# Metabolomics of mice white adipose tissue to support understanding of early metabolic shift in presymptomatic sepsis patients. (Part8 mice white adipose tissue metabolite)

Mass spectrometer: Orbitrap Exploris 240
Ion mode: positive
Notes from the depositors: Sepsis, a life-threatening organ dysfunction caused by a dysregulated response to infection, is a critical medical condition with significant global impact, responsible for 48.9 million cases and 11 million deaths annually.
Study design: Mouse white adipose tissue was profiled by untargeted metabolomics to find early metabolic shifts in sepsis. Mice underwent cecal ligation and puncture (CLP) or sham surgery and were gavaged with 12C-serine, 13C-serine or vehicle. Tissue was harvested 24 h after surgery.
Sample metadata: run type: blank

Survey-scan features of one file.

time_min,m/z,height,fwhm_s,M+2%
4.03,308.249,3.4e4,5,-
4.03,574.929,3.1e4,3,-
4.03,246.085,3.1e4,5,-
4.03,361.041,3.0e4,6,-
4.03,226.117,2.5e4,5,-
4.03,359.223,2.3e4,3,-
4.03,241.092,2.0e4,3,-
4.03,623.321,2.0e4,3,-
4.04,73.969,3.0e5,132,-
4.04,476.384,1.1e5,4,-
4.04,617.542,7.0e4,3,-
4.04,483.171,5.8e4,5,-
4.04,812.618,5.6e4,3,-
4.04,531.315,4.4e4,3,-
4.04,336.235,4.3e4,4,-
4.04,240.094,3.7e4,5,-
4.04,381.233,3.3e4,5,-
4.04,405.022,2.7e4,6,-
4.04,475.378,2.5e4,3,-
4.04,163.140,2.3e4,3,-
4.04,500.379,2.0e4,3,-
4.04,404.221,1.9e4,4,-
4.05,241.083,1.1e5,6,-
4.05,677.335,2.6e4,243,-
4.05,240.077,2.0e4,4,-
4.06,140.152,3.4e5,5,-
4.07,73.969,2.6e5,5,-
4.07,94.147,1.8e5,6,-
4.09,139.146,4.3e4,6,-
4.09,93.140,2.6e4,5,-
4.12,114.091,2.5e5,10,-
4.14,349.811,2.0e4,12,-
4.15,252.144,9.6e4,15,-
4.15,464.722,5.5e4,86,-
4.15,346.009,2.3e4,38,-
4.16,180.967,3.3e4,120,-
4.17,114.066,6.0e4,10,-
4.17,98.980,2.7e4,25,-
4.19,88.076,2.4e5,9,-
4.19,163.940,9.5e4,117,-
4.19,460.830,3.3e4,17,-
4.19,162.112,2.0e4,47,-
4.20,73.969,2.8e5,4,-
4.20,322.879,7.8e4,157,-
4.20,94.065,6.3e4,6,-
4.20,480.836,5.6e4,14,-
4.20,96.982,5.6e4,45,-
4.20,81.954,5.2e4,40,-
4.20,181.951,4.1e4,114,-
4.20,481.725,4.0e4,26,-
4.20,463.808,3.3e4,12,-
4.20,177.972,3.0e4,21,-
4.20,463.827,2.5e4,16,-
4.20,97.966,2.4e4,12,-
4.21,162.956,2.7e5,116,-
4.21,484.828,1.4e5,45,-
4.21,90.971,1.3e5,28,-
4.21,470.812,8.3e4,19,-
4.21,488.822,4.9e4,11,-
4.21,482.834,4.9e4,16,-
4.21,138.981,2.6e4,161,-
4.21,237.221,2.6e4,84,-
4.21,464.825,2.4e4,24,-
4.21,505.830,1.9e4,14,-
4.21,489.806,1.9e4,6,-
4.22,79.956,1.1e5,56,-
4.22,363.790,7.5e4,82,-
4.22,400.800,5.0e4,63,-
4.22,466.818,3.3e4,15,-
4.22,279.884,3.0e4,10,-
4.22,509.720,2.3e4,36,-
4.22,104.951,2.2e4,32,-
4.22,366.798,2.1e4,55,-
4.22,465.806,1.9e4,19,-
4.23,118.966,1.8e5,45,-
4.23,462.825,1.2e5,19,-
4.23,381.800,6.1e4,84,-
4.23,240.123,3.5e4,9,-
4.23,471.796,2.9e4,11,-
4.23,267.885,2.4e4,39,-
4.23,521.721,2.3e4,53,-
4.23,487.838,2.2e4,12,-
4.23,583.745,2.0e4,24,-
4.25,485.811,8.0e4,83,-
4.25,467.801,7.9e4,73,-
4.25,294.908,4.6e4,40,-
4.25,75.100,2.3e4,78,-
4.25,483.817,2.3e4,33,-
4.25,217.082,2.0e4,17,-
4.25,461.830,1.9e4,12,-
4.26,103.050,9.0e4,17,-
4.26,130.965,2.5e4,35,-
4.26,236.149,2.4e4,4,-
4.27,88.076,2.6e5,7,-
4.27,148.977,2.0e5,67,-
4.27,313.310,1.9e5,325,-
4.27,254.139,1.4e5,6,-
4.27,97.040,3.2e4,82,-
4.27,125.032,2.9e4,9,-
4.27,408.788,2.6e4,40,-
4.27,118.962,2.2e4,192,-
4.27,80.052,2.2e4,5,-
4.27,391.284,2.0e4,44,-
4.27,120.057,2.0e4,4,-
4.28,102.972,3.2e4,37,-
4.28,127.073,3.1e4,7,-
4.28,110.060,2.3e4,85,-
4.28,115.087,2.3e4,47,-
4.28,426.798,1.9e4,24,-
4.28,264.891,1.9e4,14,-
4.29,73.969,3.0e5,8,-
4.29,137.046,1.4e5,4,-
4.29,675.250,2.4e4,6,-
4.30,225.126,1.3e5,6,-
4.30,75.969,5.6e4,77,-
4.30,178.123,4.9e4,9,-
4.30,324.053,4.7e4,6,-
4.30,279.055,4.3e4,6,-
4.30,120.058,4.0e4,4,-
4.30,124.039,3.9e4,83,-
4.30,165.055,3.6e4,6,-
4.30,119.086,3.1e4,118,-
4.30,326.053,2.5e4,7,-
4.30,219.982,2.4e4,6,-
4.30,77.965,2.3e4,63,-
4.30,158.118,2.2e4,35,-
4.30,246.110,1.9e4,4,-
4.32,114.091,2.9e5,9,-
4.32,422.804,4.1e4,85,-
4.32,420.319,2.9e4,84,-
4.32,257.211,2.6e4,22,-
4.32,216.098,2.0e4,6,-
4.33,255.098,2.3e4,7,-
4.33,383.801,2.1e4,36,-
4.33,284.884,2.1e4,29,-
4.33,142.050,2.0e4,39,-
4.34,75.044,1.1e5,11,-
4.34,101.107,3.6e4,24,-
4.35,382.717,6.9e4,3,-
4.35,181.026,4.5e4,3,-
4.35,205.047,3.7e4,9,-
4.35,142.098,3.4e4,6,-
4.36,83.060,1.0e5,26,-
4.36,355.288,2.5e4,112,-
4.36,349.811,1.9e4,23,-
4.36,115.039,1.9e4,14,-
4.38,119.070,7.2e4,14,-
4.38,184.118,6.1e4,11,-
4.38,295.891,6.0e4,80,-
4.38,93.055,5.3e4,13,-
4.38,190.988,2.7e4,79,-
4.39,121.040,3.3e5,3,-
4.39,431.819,8.6e4,78,-
4.39,294.920,3.2e4,78,-
4.39,277.881,3.0e4,78,-
4.41,100.039,2.6e4,87,-
4.42,150.091,4.5e4,7,-
4.43,88.076,2.6e5,7,-
4.43,260.878,3.2e4,58,-
4.43,166.988,2.4e4,68,-
4.43,97.966,2.1e4,57,-
4.45,102.055,4.7e4,244,-
4.45,192.159,3.2e4,9,-
4.47,155.082,2.1e4,111,-
4.47,432.820,1.9e4,57,-
4.48,126.055,4.1e4,244,-
4.50,74.060,3.7e5,42,-
4.50,267.896,2.2e4,42,-
4.52,200.184,2.1e4,242,-
4.55,511.200,7.2e4,5,-
4.55,513.678,4.3e4,3,-
4.55,192.138,2.3e4,7,-
4.56,206.121,2.7e4,11,-
4.57,429.824,2.4e4,77,-
4.57,256.263,2.1e4,93,-
4.59,381.230,6.3e4,3,-
4.59,241.128,3.4e4,14,-
4.59,132.066,2.9e4,84,-
4.59,258.901,2.2e4,50,-
4.59,123.080,2.0e4,5,-
4.60,268.154,4.9e4,9,-
4.60,254.489,4.3e4,3,-
4.60,109.076,3.0e4,40,-
4.60,76.076,1.9e4,55,-
4.62,188.129,2.1e4,114,-
4.62,160.097,1.9e4,41,-
4.63,199.169,3.2e4,244,-
4.63,152.057,3.1e4,17,-
4.64,112.051,1.4e5,14,-
4.64,211.116,2.1e4,7,-
4.65,235.119,3.7e4,3,-
4.65,168.066,3.2e4,50,-
4.65,110.096,2.3e4,22,-
4.66,96.044,1.5e5,35,-
4.66,136.062,1.3e5,25,-
4.66,150.055,2.3e4,19,-
4.68,210.112,2.1e5,9,-
4.68,86.060,8.6e4,175,-
4.68,166.086,3.6e4,34,-
4.69,202.180,2.7e5,9,-
